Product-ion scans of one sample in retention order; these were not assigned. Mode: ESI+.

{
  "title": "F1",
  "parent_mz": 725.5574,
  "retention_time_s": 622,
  "mz": [104.0754,178.0855,331.2555,469.3085,470.3172,593.5091,685.4427,722.5601,723.5634,725.5573],
  "intensity": [8,2,2,32,7,2,5,27,19,100]
}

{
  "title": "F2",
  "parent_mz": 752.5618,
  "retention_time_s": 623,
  "mz": [161.1090,203.1586,294.3019,307.2881,361.2644,362.2660,392.2837,393.2874,497.3079,611.5399],
  "intensity": [9,12,12,19,100,18,29,10,9,16]
}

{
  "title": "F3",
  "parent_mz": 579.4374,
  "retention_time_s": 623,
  "mz": [107.0540,282.2656,321.1718,323.1880,324.1885,325.2007,326.2062,327.2188,577.4233,579.4368],
  "intensity": [2,2,3,19,5,7,3,3,15,100]
}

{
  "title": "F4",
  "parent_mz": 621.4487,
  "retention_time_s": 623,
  "mz": [393.9630,455.9816,475.9874,477.9839,540.0047,558.0154,561.4263,562.4268,619.5262,621.4477],
  "intensity": [14,14,19,28,73,26,100,32,25,72]
}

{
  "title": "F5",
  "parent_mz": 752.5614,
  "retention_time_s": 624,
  "mz": [129.0273,133.0750,203.1595,307.2871,325.2054,361.2631,362.2668,392.2835,611.5398,752.5538],
  "intensity": [6,9,10,12,7,100,27,26,10,15]
}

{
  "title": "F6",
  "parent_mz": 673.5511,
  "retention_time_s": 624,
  "mz": [161.1084,310.2586,383.3555,415.2317,417.3036,418.3039,670.4754,670.5444,671.4869,673.5496],
  "intensity": [2,2,3,2,54,14,3,3,14,100]
}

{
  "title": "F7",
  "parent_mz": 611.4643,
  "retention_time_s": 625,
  "mz": [353.1973,355.2139,356.2190,357.2275,358.2308,608.4341,608.6692,609.4462,609.6710,611.4641],
  "intensity": [2,17,4,4,1,6,3,6,1,100]
}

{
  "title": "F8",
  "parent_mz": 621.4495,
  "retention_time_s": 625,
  "mz": [363.2766,365.1995,393.9626,475.9904,477.9861,540.0032,558.0136,561.4261,619.5275,621.4489],
  "intensity": [18,69,20,17,33,100,32,47,45,92]
}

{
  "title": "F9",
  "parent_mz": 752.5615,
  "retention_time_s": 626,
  "mz": [119.0575,294.3027,307.2890,308.2899,361.2627,362.2688,375.2371,392.2848,393.2841,611.5343],
  "intensity": [8,12,10,8,100,27,9,31,9,11]
}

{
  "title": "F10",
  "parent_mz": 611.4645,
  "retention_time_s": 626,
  "mz": [327.2209,353.1948,355.2143,356.2187,357.2287,608.4221,608.6665,609.4367,609.6752,611.4634],
  "intensity": [1,1,20,4,3,6,1,6,1,100]
}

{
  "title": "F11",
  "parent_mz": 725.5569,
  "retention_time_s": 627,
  "mz": [104.0755,132.0748,337.2562,469.3088,470.3144,593.5078,685.4404,722.5587,723.5627,725.5567],
  "intensity": [5,3,2,36,9,2,3,22,14,100]
}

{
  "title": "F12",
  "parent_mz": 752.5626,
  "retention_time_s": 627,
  "mz": [119.0561,203.1617,294.3022,307.2874,361.2632,362.2668,375.2451,392.2835,393.2891,611.5370],
  "intensity": [11,9,8,16,100,32,8,32,7,8]
}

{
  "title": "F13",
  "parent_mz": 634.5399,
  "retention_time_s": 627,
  "mz": [295.1750,375.2346,418.2431,474.3102,475.3118,530.3757,531.3754,586.4412,631.4818,632.4931],
  "intensity": [27,29,30,100,38,77,40,35,69,46]
}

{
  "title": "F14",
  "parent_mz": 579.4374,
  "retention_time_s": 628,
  "mz": [95.0170,121.0729,133.0733,175.0892,231.1198,323.1863,324.1902,325.1991,577.4230,579.4367],
  "intensity": [8,5,4,11,6,98,23,10,7,100]
}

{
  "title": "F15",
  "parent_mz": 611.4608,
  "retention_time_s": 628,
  "mz": [307.1913,327.2180,353.2019,355.2142,356.2167,357.2310,358.2340,608.4266,609.4498,611.4542],
  "intensity": [2,2,5,19,3,9,3,12,19,100]
}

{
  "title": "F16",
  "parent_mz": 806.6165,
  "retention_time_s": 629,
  "mz": [184.0517,496.3210,803.6238,804.6269,806.6162],
  "intensity": [2,1,2,1,100]
}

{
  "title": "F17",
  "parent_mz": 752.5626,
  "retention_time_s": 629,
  "mz": [95.0524,131.0583,203.1588,294.3036,307.2863,361.2640,362.2683,392.2854,393.2870,611.5410],
  "intensity": [7,7,12,9,14,100,30,23,6,9]
}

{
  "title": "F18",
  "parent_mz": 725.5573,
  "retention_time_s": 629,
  "mz": [104.0752,132.0740,469.3092,470.3108,551.3253,685.4312,686.4323,722.5606,723.5633,725.5552],
  "intensity": [20,11,16,7,3,5,3,100,53,54]
}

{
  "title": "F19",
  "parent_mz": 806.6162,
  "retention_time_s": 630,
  "mz": [184.0508,803.6245,806.6165],
  "intensity": [1,1,100]
}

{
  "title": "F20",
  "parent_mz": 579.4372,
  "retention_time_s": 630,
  "mz": [95.0172,121.0704,175.0893,323.1864,324.1881,325.2015,326.2047,577.4207,577.4698,579.4372],
  "intensity": [5,5,5,56,15,22,6,17,4,100]
}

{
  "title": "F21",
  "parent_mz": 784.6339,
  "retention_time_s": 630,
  "mz": [259.2256,276.2541,277.2567,294.2664,328.3106,424.3721,586.5544,587.5591,604.5661,766.6219],
  "intensity": [15,100,22,13,21,17,34,16,18,12]
}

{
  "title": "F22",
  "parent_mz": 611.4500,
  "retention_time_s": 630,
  "mz": [355.2148,356.2184,357.2290,358.2350,359.2227,608.4304,608.6681,609.4507,609.6710,611.4537],
  "intensity": [27,6,42,10,4,8,8,20,5,100]
}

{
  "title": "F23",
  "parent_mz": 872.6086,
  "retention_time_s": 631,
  "mz": [104.0754,132.0737,806.6165,807.6182,808.6268,828.5950,869.5657,869.7211,870.6892,872.6100],
  "intensity": [12,11,100,52,9,5,4,4,3,75]
}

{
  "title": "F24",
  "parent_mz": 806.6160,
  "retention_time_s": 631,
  "mz": [184.0504,496.3214,803.6201,804.6226,806.6158],
  "intensity": [1,1,2,1,100]
}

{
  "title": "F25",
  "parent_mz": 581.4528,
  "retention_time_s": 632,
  "mz": [121.0722,323.1854,324.1925,324.2173,325.2034,326.2075,327.2148,578.4210,579.4372,581.4524],
  "intensity": [1,9,1,1,15,4,2,1,19,100]
}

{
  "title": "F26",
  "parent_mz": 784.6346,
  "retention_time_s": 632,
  "mz": [259.2257,276.2537,277.2575,294.2644,328.3100,424.3745,586.5563,587.5588,604.5665,766.6240],
  "intensity": [14,100,21,8,16,14,34,12,22,9]
}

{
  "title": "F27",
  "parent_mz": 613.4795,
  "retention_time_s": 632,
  "mz": [147.0906,355.2139,356.2183,357.2311,358.2346,359.2238,360.2409,610.4677,611.4640,613.4794],
  "intensity": [1,11,2,24,8,2,2,3,35,100]
}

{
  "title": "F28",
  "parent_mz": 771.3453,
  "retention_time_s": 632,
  "mz": [104.0770,163.9852,184.0518,511.3226,731.5004,732.5082,767.5671,768.5711,769.6296,771.3450],
  "intensity": [2,3,5,2,5,2,4,7,7,100]
}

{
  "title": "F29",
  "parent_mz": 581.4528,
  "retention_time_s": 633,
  "mz": [282.2663,323.1870,324.1901,325.2016,326.2039,327.2144,537.4644,578.5847,579.4365,581.4529],
  "intensity": [1,8,1,20,6,1,1,2,16,100]
}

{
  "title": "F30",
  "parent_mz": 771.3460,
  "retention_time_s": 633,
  "mz": [163.9832,184.0515,511.3227,633.5193,731.5014,767.5704,768.5709,769.5839,769.6293,771.3459],
  "intensity": [6,7,6,4,12,9,20,10,17,100]
}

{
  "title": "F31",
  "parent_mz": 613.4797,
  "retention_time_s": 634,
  "mz": [107.0540,327.1807,355.2139,356.2165,357.2300,358.2347,359.2255,610.4545,611.4634,613.4788],
  "intensity": [1,1,10,3,26,8,2,3,29,100]
}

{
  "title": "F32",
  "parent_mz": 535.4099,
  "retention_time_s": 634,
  "mz": [95.0170,147.0904,149.0702,161.0702,252.2522,264.2530,282.2646,307.1899,308.1939,535.4088],
  "intensity": [8,3,8,3,3,20,5,28,7,100]
}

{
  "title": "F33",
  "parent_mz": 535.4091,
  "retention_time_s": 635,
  "mz": [95.0165,121.0713,149.0703,252.2534,264.2534,265.2552,282.2669,307.1898,308.1971,535.4100],
  "intensity": [13,4,8,7,69,5,15,40,7,100]
}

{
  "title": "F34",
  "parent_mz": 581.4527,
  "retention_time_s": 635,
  "mz": [268.2839,323.1878,324.1931,325.2012,326.2050,327.2207,578.4557,579.3447,579.4369,581.4526],
  "intensity": [1,5,1,21,5,2,1,1,15,100]
}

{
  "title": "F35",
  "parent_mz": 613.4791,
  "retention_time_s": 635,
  "mz": [122.0661,340.3092,355.2134,357.2309,358.2372,359.2193,592.6042,610.4586,611.4641,613.4776],
  "intensity": [3,4,33,32,9,14,5,10,88,100]
}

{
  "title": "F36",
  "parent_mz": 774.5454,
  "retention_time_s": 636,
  "mz": [120.9366,163.9841,184.0515,633.5220,731.5032,732.4990,771.3486,772.3438,772.5779,774.5444],
  "intensity": [34,69,38,32,87,35,48,40,100,96]
}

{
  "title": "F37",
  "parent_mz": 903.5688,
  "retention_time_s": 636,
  "mz": [537.2495,538.2549,565.2416,566.2458,607.2542,625.2670,626.2690,885.5566,886.5601,903.5696],
  "intensity": [21,40,29,15,21,100,41,29,18,89]
}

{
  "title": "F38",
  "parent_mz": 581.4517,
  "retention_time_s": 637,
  "mz": [121.0697,296.3204,323.1857,325.2035,326.2042,327.2141,578.6608,579.3520,579.4363,581.4496],
  "intensity": [2,2,14,24,10,4,2,2,20,100]
}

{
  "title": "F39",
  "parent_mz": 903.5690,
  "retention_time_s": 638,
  "mz": [537.2483,538.2546,565.2413,566.2463,607.2555,625.2645,626.2695,885.5540,886.5591,903.5670],
  "intensity": [21,41,46,16,24,100,46,26,19,86]
}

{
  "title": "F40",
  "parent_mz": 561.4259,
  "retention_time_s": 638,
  "mz": [95.0156,135.0885,149.0723,307.1914,558.5250,559.3850,559.4302,559.4626,559.5164,561.4247],
  "intensity": [5,5,5,18,5,8,10,12,29,100]
}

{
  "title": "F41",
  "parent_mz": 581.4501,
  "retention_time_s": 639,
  "mz": [301.2025,323.1857,324.1916,325.2015,326.2025,327.2148,511.3731,578.5957,579.4361,581.4518],
  "intensity": [4,24,5,22,6,7,4,4,53,100]
}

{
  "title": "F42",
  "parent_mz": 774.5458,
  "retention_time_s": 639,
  "mz": [120.9367,163.9844,184.0519,463.2150,633.5223,731.4990,732.4978,771.6292,772.5731,774.5439],
  "intensity": [33,58,36,25,25,100,41,24,79,87]
}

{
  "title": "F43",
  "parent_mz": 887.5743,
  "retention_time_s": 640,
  "mz": [531.2371,549.2499,591.2584,592.2615,608.2618,609.2690,610.2731,611.2767,885.5568,887.5740],
  "intensity": [10,18,72,30,24,100,39,10,13,63]
}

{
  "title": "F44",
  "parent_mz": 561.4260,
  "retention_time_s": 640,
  "mz": [95.0169,149.0683,196.0736,307.1899,308.1924,559.3804,559.4234,559.4609,559.5165,561.4261],
  "intensity": [5,4,4,26,6,6,6,5,17,100]
}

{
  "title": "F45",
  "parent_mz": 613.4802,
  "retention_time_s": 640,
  "mz": [354.2690,355.2138,356.2199,357.2307,358.2299,359.2162,610.4791,610.6816,611.4644,613.4781],
  "intensity": [2,7,2,25,3,6,4,2,30,100]
}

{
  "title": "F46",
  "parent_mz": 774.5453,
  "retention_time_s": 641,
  "mz": [120.9371,163.9845,184.0510,307.2848,633.5226,731.4999,732.5032,771.6368,772.5735,774.5441],
  "intensity": [26,57,40,20,37,89,48,20,100,94]
}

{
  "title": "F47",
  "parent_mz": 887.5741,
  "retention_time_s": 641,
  "mz": [531.2355,549.2485,559.2314,591.2593,592.2620,608.2632,609.2703,610.2739,869.5648,887.5743],
  "intensity": [9,11,9,100,40,16,63,25,9,35]
}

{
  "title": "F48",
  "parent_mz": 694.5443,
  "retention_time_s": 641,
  "mz": [374.2942,375.2992,376.3100,438.2950,439.2984,440.2968,630.5439,631.5466,632.5493,694.5428],
  "intensity": [11,3,1,26,8,2,27,11,2,100]
}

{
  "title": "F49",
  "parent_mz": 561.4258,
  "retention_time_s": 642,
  "mz": [95.0171,149.0709,303.1781,307.1902,308.1945,558.4556,559.3887,559.4510,559.5163,561.4258],
  "intensity": [4,5,3,25,7,3,6,6,18,100]
}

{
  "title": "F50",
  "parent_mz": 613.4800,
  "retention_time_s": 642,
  "mz": [105.0376,355.2127,356.2172,357.2303,358.2331,359.2211,592.6064,610.4902,611.4585,613.4792],
  "intensity": [2,4,2,21,6,3,1,2,13,100]
}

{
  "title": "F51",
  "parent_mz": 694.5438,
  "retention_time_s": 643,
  "mz": [374.2943,375.2974,376.3070,438.2953,439.2987,440.2954,630.5434,631.5476,632.5532,694.5436],
  "intensity": [14,4,2,31,7,2,27,12,2,100]
}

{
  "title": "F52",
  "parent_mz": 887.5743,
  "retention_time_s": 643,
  "mz": [531.2371,549.2478,591.2598,592.2625,593.2663,608.2637,609.2696,610.2742,869.5618,887.5724],
  "intensity": [11,8,100,40,8,15,46,20,11,24]
}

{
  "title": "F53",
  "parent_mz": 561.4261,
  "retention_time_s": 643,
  "mz": [95.0162,149.0708,307.1922,308.1905,558.5212,559.1313,559.3876,559.4405,559.5156,561.4262],
  "intensity": [17,9,33,7,7,8,13,10,48,100]
}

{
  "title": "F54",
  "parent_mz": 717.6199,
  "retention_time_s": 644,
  "mz": [108.0173,349.1887,352.3109,353.3144,354.3191,369.3399,398.2984,416.3120,417.3148,418.3142],
  "intensity": [21,9,100,29,5,5,7,97,28,7]
}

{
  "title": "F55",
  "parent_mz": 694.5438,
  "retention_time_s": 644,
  "mz": [152.0431,374.2946,375.2973,438.2957,439.2992,440.2971,630.5433,631.5475,632.5485,694.5437],
  "intensity": [2,17,5,36,9,3,29,12,3,100]
}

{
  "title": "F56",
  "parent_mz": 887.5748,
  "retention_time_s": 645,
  "mz": [531.2381,559.2329,591.2596,592.2624,593.2662,608.2626,609.2704,610.2744,869.5649,887.5743],
  "intensity": [11,8,100,42,10,15,48,19,11,31]
}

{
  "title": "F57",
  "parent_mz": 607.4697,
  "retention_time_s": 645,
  "mz": [186.1283,323.1861,324.1871,348.2735,349.1950,353.1975,604.5187,605.4354,605.5181,607.4688],
  "intensity": [3,9,4,3,2,2,6,3,5,100]
}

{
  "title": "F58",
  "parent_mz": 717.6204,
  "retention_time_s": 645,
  "mz": [90.0042,108.0177,349.1889,352.3113,353.3144,369.3421,398.3011,416.3127,417.3137,715.5560],
  "intensity": [9,20,55,100,27,10,10,74,25,13]
}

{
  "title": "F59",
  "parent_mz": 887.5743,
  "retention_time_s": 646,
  "mz": [531.2361,549.2454,591.2592,592.2616,593.2651,608.2628,609.2693,610.2735,869.5625,887.5720],
  "intensity": [12,8,100,42,9,14,49,20,11,27]
}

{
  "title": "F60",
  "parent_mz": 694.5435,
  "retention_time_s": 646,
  "mz": [152.0404,374.2932,375.2961,438.2955,439.3016,440.2982,614.5515,630.5441,631.5477,694.5432],
  "intensity": [2,12,3,29,7,2,1,23,13,100]
}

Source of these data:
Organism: Sarcophyton glaucum
MS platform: maXis
Preparation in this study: Dried coral extracted with dichloromethane-methanol (1:1); reverse-phase C18 LC, ESI positive mode on a Bruker maXis QTOF.
Material: soft coral, dried
Method: C18 reverse phase, ESI positive, maXis
Setting: marine, 5-30 m depth
Extract: dichloromethane-methanol (1:1)
Title: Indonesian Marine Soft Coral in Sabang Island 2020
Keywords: Diterpenoid, Cembrane, Sabang Island
